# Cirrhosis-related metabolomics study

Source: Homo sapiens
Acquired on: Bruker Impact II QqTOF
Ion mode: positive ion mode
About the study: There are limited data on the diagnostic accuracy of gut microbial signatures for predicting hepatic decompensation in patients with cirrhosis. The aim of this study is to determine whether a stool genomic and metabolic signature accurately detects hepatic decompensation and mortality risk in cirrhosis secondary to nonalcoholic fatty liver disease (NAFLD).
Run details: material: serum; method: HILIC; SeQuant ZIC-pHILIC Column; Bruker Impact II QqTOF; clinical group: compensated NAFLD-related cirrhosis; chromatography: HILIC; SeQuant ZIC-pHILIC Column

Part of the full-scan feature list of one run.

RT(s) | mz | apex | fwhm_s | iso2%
7 | 255.230 | 6.1e2 | 5 | -
8 | 181.070 | 5.4e2 | 5 | -
9 | 283.262 | 7.8e2 | 9 | -
9 | 146.080 | 5.9e2 | 12 | -
13 | 244.189 | 5.1e2 | 6 | -
13 | 344.227 | 4.4e2 | 6 | -
15 | 181.071 | 6.3e2 | 5 | -
15 | 311.292 | 6.0e2 | 5 | -
15 | 393.241 | 5.8e2 | 15 | -
15 | 229.199 | 4.6e2 | 5 | -
15 | 269.211 | 4.4e2 | 11 | -
16 | 137.070 | 6.3e2 | 5 | -
16 | 185.152 | 5.9e2 | 32 | -
16 | 200.164 | 4.1e2 | 9 | -
16 | 255.231 | 6.2e2 | 15 | -
17 | 199.168 | 6.6e2 | 13 | -
17 | 682.489 | 4.8e2 | 7 | -
19 | 168.069 | 6.4e2 | 18 | -
19 | 378.091 | 4.5e2 | 11 | -
19 | 382.082 | 3.9e2 | 7 | -
19 | 297.243 | 7.4e2 | 22 | -
21 | 128.080 | 6.3e2 | 10 | -
21 | 329.210 | 7.7e2 | 47 | -
21 | 166.096 | 6.1e2 | 24 | -
21 | 126.053 | 5.7e2 | 7 | -
24 | 146.080 | 5.8e2 | 21 | -
25 | 115.070 | 5.9e2 | 14 | -
25 | 340.035 | 4.9e2 | 6 | -
28 | 113.059 | 7.0e2 | 68 | -
28 | 133.104 | 4.7e2 | 6 | -
28 | 181.071 | 4.7e2 | 8 | -
30 | 115.087 | 5.5e2 | 23 | -
30 | 344.225 | 5.0e2 | 15 | -
31 | 147.113 | 4.7e2 | 6 | -
32 | 339.345 | 8.7e2 | 36 | -
32 | 251.988 | 6.0e2 | 32 | -
32 | 117.090 | 5.4e2 | 11 | -
32 | 109.076 | 5.1e2 | 10 | -
32 | 315.231 | 1.1e3 | 45 | -
32 | 153.064 | 6.3e2 | 12 | -
34 | 420.329 | 6.8e2 | 22 | -
35 | 128.081 | 6.1e2 | 7 | -
35 | 199.169 | 4.9e2 | 5 | -
35 | 364.045 | 6.0e2 | 23 | -
37 | 297.240 | 5.8e2 | 10 | -
37 | 132.121 | 4.5e2 | 6 | -
37 | 311.293 | 6.8e2 | 32 | -
37 | 255.230 | 5.1e2 | 8 | -
39 | 269.247 | 6.5e2 | 29 | -
39 | 168.068 | 5.8e2 | 5 | -
39 | 297.240 | 5.8e2 | 10 | -
39 | 331.285 | 1.4e3 | 67 | -
40 | 391.286 | 7.1e2 | 27 | -
40 | 102.128 | 6.2e2 | 35 | -
40 | 89.059 | 6.7e2 | 41 | -
40 | 283.263 | 6.3e2 | 13 | -
40 | 127.074 | 4.7e2 | 4 | -
41 | 297.278 | 6.6e2 | 24 | -
41 | 126.054 | 6.5e2 | 11 | -
41 | 344.226 | 6.1e2 | 21 | -
41 | 227.200 | 4.8e2 | 8 | -
42 | 128.081 | 6.9e2 | 9 | -
43 | 246.205 | 7.4e2 | 22 | -
43 | 378.089 | 5.1e2 | 14 | -
44 | 171.100 | 7.5e2 | 14 | -
44 | 239.148 | 6.6e2 | 25 | -
45 | 115.086 | 4.6e2 | 9 | -
46 | 364.048 | 5.5e2 | 23 | -
49 | 115.070 | 8.3e2 | 22 | -
49 | 159.064 | 5.6e2 | 33 | -
49 | 117.090 | 6.2e2 | 23 | -
50 | 152.080 | 5.8e2 | 24 | -
50 | 255.230 | 4.9e2 | 31 | -
52 | 269.248 | 6.6e2 | 27 | -
52 | 227.198 | 4.7e2 | 10 | -
54 | 212.095 | 1.2e3 | 7 | -
54 | 664.459 | 6.5e2 | 37 | -
54 | 136.061 | 7.7e2 | 45 | -
54 | 128.025 | 6.5e2 | 19 | -
56 | 297.242 | 6.9e2 | 16 | -
56 | 246.205 | 7.0e2 | 40 | -
56 | 283.263 | 7.0e2 | 21 | -
56 | 199.168 | 5.5e2 | 21 | -
57 | 101.059 | 6.6e2 | 21 | -
57 | 433.240 | 8.4e2 | 31 | -
57 | 119.087 | 6.6e2 | 67 | -
57 | 296.114 | 5.9e2 | 4 | -
57 | 229.198 | 4.7e2 | 11 | -
57 | 146.080 | 6.5e2 | 31 | -
57 | 621.390 | 6.4e2 | 10 | -
57 | 181.070 | 6.2e2 | 3 | -
57 | 282.279 | 4.1e2 | 3 | -
58 | 628.377 | 6.7e2 | 61 | -
58 | 368.066 | 5.9e2 | 15 | -
58 | 115.072 | 5.7e2 | 10 | -
58 | 332.287 | 4.3e2 | 3 | -
59 | 166.095 | 7.4e2 | 3 | -
59 | 109.076 | 6.8e2 | 15 | -
59 | 240.053 | 6.6e2 | 14 | -
60 | 144.101 | 7.2e2 | 42 | -
